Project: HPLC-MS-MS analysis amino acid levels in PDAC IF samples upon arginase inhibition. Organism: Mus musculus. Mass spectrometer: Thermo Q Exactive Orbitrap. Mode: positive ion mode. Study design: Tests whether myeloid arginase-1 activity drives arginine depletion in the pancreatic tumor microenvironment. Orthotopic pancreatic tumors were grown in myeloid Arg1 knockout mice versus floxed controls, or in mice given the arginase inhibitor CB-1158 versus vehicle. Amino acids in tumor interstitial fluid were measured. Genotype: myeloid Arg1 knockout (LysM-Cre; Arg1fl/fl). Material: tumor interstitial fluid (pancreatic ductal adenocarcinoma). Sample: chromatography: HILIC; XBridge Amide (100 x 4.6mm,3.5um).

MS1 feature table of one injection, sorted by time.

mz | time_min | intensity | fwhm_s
329.9668 | 10.27 | 1.6e5 | 14
414.9546 | 10.27 | 1.6e5 | 11
105.0458 | 10.27 | 1.6e5 | 16
204.9403 | 10.27 | 1.6e5 | 19
392.9151 | 10.27 | 1.3e5 | 14
480.9260 | 10.27 | 1.3e5 | 13
120.9402 | 10.27 | 1.2e5 | 12
250.1776 | 10.27 | 1.2e5 | 8
212.9718 | 10.27 | 1.2e5 | 28
494.9208 | 10.27 | 1.2e5 | 7
270.9119 | 10.27 | 1.0e5 | 17
243.9650 | 10.27 | 9.5e4 | 23
178.9248 | 10.27 | 9.2e4 | 23
412.9178 | 10.27 | 8.5e4 | 10
286.9765 | 10.27 | 7.9e4 | 6
348.9253 | 10.27 | 7.7e4 | 11
366.8912 | 10.27 | 7.6e4 | 7
414.8967 | 10.27 | 6.9e4 | 13
104.9640 | 10.27 | 6.7e4 | 10
460.9234 | 10.27 | 6.3e4 | 9
308.9071 | 10.27 | 6.3e4 | 12
496.9571 | 10.27 | 5.6e4 | 10
137.0708 | 10.27 | 5.3e4 | 19
204.9221 | 10.27 | 5.1e4 | 17
294.9382 | 10.29 | 4.3e5 | 19
474.0453 | 10.29 | 2.0e5 | 11
167.0581 | 10.29 | 1.3e5 | 7
296.0653 | 10.29 | 1.1e5 | 16
151.0840 | 10.29 | 1.1e5 | 12
402.0971 | 10.29 | 5.9e4 | 6
148.0843 | 10.29 | 5.9e4 | 13
289.0610 | 10.29 | 5.6e4 | 19
452.9360 | 10.29 | 5.6e4 | 11
442.9603 | 10.29 | 3.7e4 | 26
258.9356 | 10.32 | 1.3e5 | 16
284.8885 | 10.32 | 1.2e5 | 24
262.9066 | 10.32 | 1.1e5 | 26
305.9487 | 10.32 | 1.0e5 | 30
268.1880 | 10.32 | 9.0e4 | 8
378.9202 | 10.32 | 8.1e4 | 14
255.0972 | 10.32 | 6.4e4 | 8
310.0397 | 10.34 | 8.4e5 | 17
392.0425 | 10.34 | 3.8e5 | 13
266.9226 | 10.34 | 3.5e5 | 14
183.9743 | 10.34 | 2.4e5 | 26
186.9120 | 10.34 | 1.8e5 | 26
324.9070 | 10.34 | 1.5e5 | 23
296.9177 | 10.34 | 1.4e5 | 10
310.9124 | 10.34 | 1.1e5 | 17
350.0320 | 10.34 | 9.6e4 | 16
270.8940 | 10.34 | 7.5e4 | 12
274.9360 | 10.34 | 7.4e4 | 10
266.1593 | 10.34 | 6.7e4 | 10
438.9406 | 10.34 | 6.4e4 | 6
228.2318 | 10.34 | 5.8e4 | 172
408.0163 | 10.34 | 5.0e4 | 15
248.9120 | 10.34 | 4.9e4 | 12
120.0806 | 10.34 | 4.7e4 | 87
288.0578 | 10.37 | 6.9e5 | 22
168.9459 | 10.37 | 4.6e5 | 13
180.9037 | 10.37 | 2.9e5 | 37
234.9174 | 10.37 | 2.9e5 | 14
226.9301 | 10.37 | 2.7e5 | 16
122.9453 | 10.37 | 2.6e5 | 46
223.9459 | 10.37 | 2.0e5 | 33
184.9197 | 10.37 | 1.8e5 | 19
268.0294 | 10.37 | 1.5e5 | 22
112.0823 | 10.37 | 1.3e5 | 4
247.9644 | 10.37 | 1.2e5 | 17
226.9041 | 10.37 | 1.2e5 | 14
265.1114 | 10.37 | 1.0e5 | 13
332.8942 | 10.37 | 9.0e4 | 17
318.8994 | 10.37 | 8.8e4 | 9
274.9100 | 10.37 | 8.6e4 | 13
313.9356 | 10.37 | 8.5e4 | 9
292.8758 | 10.37 | 6.5e4 | 12
334.8735 | 10.37 | 3.8e4 | 6
134.0687 | 10.39 | 4.0e5 | 13
250.8914 | 10.39 | 1.4e5 | 12
276.1548 | 10.39 | 8.5e4 | 17
242.8781 | 10.39 | 6.9e4 | 20
312.8917 | 10.39 | 6.6e4 | 18
184.0628 | 10.39 | 6.0e4 | 16
139.0865 | 10.39 | 4.3e4 | 83
326.0135 | 10.42 | 1.9e5 | 34
218.9171 | 10.42 | 1.2e5 | 20
80.9537 | 10.42 | 8.3e4 | 29
202.8857 | 10.42 | 8.1e4 | 29
302.9733 | 10.42 | 7.7e4 | 22
162.8992 | 10.42 | 7.3e4 | 39
168.9633 | 10.42 | 6.6e4 | 19
243.9485 | 10.42 | 5.4e4 | 22
283.9666 | 10.42 | 5.1e4 | 28
244.8702 | 10.42 | 4.7e4 | 16
113.0838 | 10.44 | 2.7e5 | 16
249.0450 | 10.44 | 9.1e4 | 42
143.0296 | 10.44 | 8.2e4 | 61
153.0632 | 10.44 | 7.8e4 | 41
109.0759 | 10.44 | 7.7e4 | 19
376.3411 | 10.44 | 5.1e4 | 124
232.0614 | 10.44 | 4.8e4 | 10
284.0031 | 10.44 | 3.9e4 | 33
286.8678 | 10.44 | 3.8e4 | 19
136.9142 | 10.44 | 3.8e4 | 38
286.9421 | 10.44 | 3.6e4 | 33
262.1394 | 10.44 | 3.5e4 | 10
215.0349 | 10.46 | 2.9e4 | 13
99.0552 | 10.49 | 3.6e4 | 74
203.9620 | 10.49 | 3.2e4 | 27
158.9218 | 10.51 | 2.6e5 | 75
180.9783 | 10.51 | 1.4e5 | 71
112.0901 | 10.51 | 1.2e5 | 15
98.9186 | 10.51 | 1.1e5 | 86
222.8883 | 10.51 | 4.6e4 | 23
112.0943 | 10.51 | 3.5e4 | 15
84.0573 | 10.51 | 3.3e4 | 79
123.0551 | 10.54 | 8.0e5 | 84
222.0046 | 10.54 | 6.5e5 | 74
160.9012 | 10.54 | 5.3e5 | 57
96.9217 | 10.54 | 4.4e5 | 84
201.9639 | 10.54 | 3.6e5 | 43
285.9953 | 10.54 | 8.6e4 | 33
360.9576 | 10.54 | 6.1e4 | 27
266.0106 | 10.54 | 4.6e4 | 30
123.9406 | 10.54 | 4.5e4 | 18
369.0554 | 10.54 | 4.3e4 | 31
239.9197 | 10.54 | 3.7e4 | 41
244.0108 | 10.56 | 3.3e5 | 43
278.9550 | 10.56 | 1.4e5 | 68
264.0135 | 10.56 | 1.3e5 | 47
184.0646 | 10.56 | 1.0e5 | 15
184.0816 | 10.56 | 1.0e5 | 19
260.8442 | 10.56 | 3.4e4 | 13
206.0449 | 10.64 | 4.3e4 | 39
142.0205 | 10.64 | 2.9e4 | 47
261.1305 | 10.71 | 7.2e4 | 71
156.0766 | 10.74 | 1.9e5 | 68
304.0315 | 10.74 | 1.1e5 | 51
347.0736 | 10.74 | 7.6e4 | 45
206.0651 | 10.74 | 4.6e4 | 42
200.8937 | 10.74 | 4.4e4 | 45
198.0885 | 10.74 | 3.6e4 | 48
128.1070 | 10.74 | 3.1e4 | 77
138.1158 | 10.76 | 5.2e4 | 37
484.2758 | 10.76 | 3.8e4 | 12
259.9605 | 10.76 | 3.1e4 | 53
179.9821 | 10.79 | 1.9e5 | 65
160.1330 | 10.79 | 1.7e5 | 55
242.6415 | 10.79 | 7.7e4 | 12
179.9943 | 10.79 | 4.0e4 | 73
258.6625 | 10.79 | 3.8e4 | 11
364.0436 | 10.79 | 3.6e4 | 44
283.0448 | 10.79 | 3.4e4 | 41
325.0918 | 10.81 | 7.8e4 | 41
389.1204 | 10.81 | 5.0e4 | 35
301.9691 | 10.81 | 5.0e4 | 51
243.0989 | 10.81 | 4.7e4 | 79
124.9996 | 10.81 | 4.7e4 | 58
96.9277 | 10.81 | 3.9e4 | 68
140.0017 | 10.84 | 3.6e5 | 202
162.1121 | 10.84 | 1.8e5 | 107
165.0878 | 10.84 | 1.8e5 | 72
188.1754 | 10.84 | 1.5e5 | 127
399.1435 | 10.84 | 1.2e5 | 31
237.9785 | 10.84 | 1.2e5 | 68
367.1384 | 10.84 | 1.1e5 | 35
317.0553 | 10.84 | 1.1e5 | 79
217.1043 | 10.84 | 9.2e4 | 77
262.0503 | 10.84 | 7.7e4 | 52
185.0705 | 10.84 | 7.5e4 | 49
393.2851 | 10.84 | 7.3e4 | 187
323.0672 | 10.84 | 5.2e4 | 38
259.9848 | 10.84 | 5.0e4 | 49
282.0409 | 10.84 | 5.0e4 | 52
341.9871 | 10.84 | 4.7e4 | 58
217.9379 | 10.84 | 4.3e4 | 65
334.0818 | 10.84 | 4.1e4 | 62
348.0692 | 10.84 | 3.8e4 | 43
206.0769 | 10.84 | 3.7e4 | 89
146.1709 | 10.84 | 3.2e4 | 15
391.0651 | 10.84 | 3.0e4 | 34
184.0871 | 10.86 | 3.8e4 | 14
434.8910 | 10.94 | 7.0e4 | 14
138.1155 | 10.94 | 4.1e4 | 9
172.1190 | 10.94 | 3.5e4 | 58
159.1681 | 10.94 | 2.9e4 | 58
184.0893 | 10.94 | 2.9e4 | 23
242.1259 | 10.97 | 6.7e4 | 35
176.1390 | 10.97 | 2.9e4 | 63
184.1015 | 10.99 | 3.5e4 | 40
184.0428 | 10.99 | 2.9e4 | 17
324.1577 | 11.02 | 3.7e4 | 53
164.0737 | 11.04 | 3.1e5 | 25
279.9873 | 11.04 | 6.9e4 | 59
281.9846 | 11.04 | 3.2e4 | 50
261.0366 | 11.04 | 2.9e4 | 29
286.2484 | 11.07 | 1.7e5 | 55
139.1224 | 11.12 | 3.1e4 | 50
196.8775 | 11.17 | 8.7e4 | 68
302.2431 | 11.17 | 4.1e4 | 56
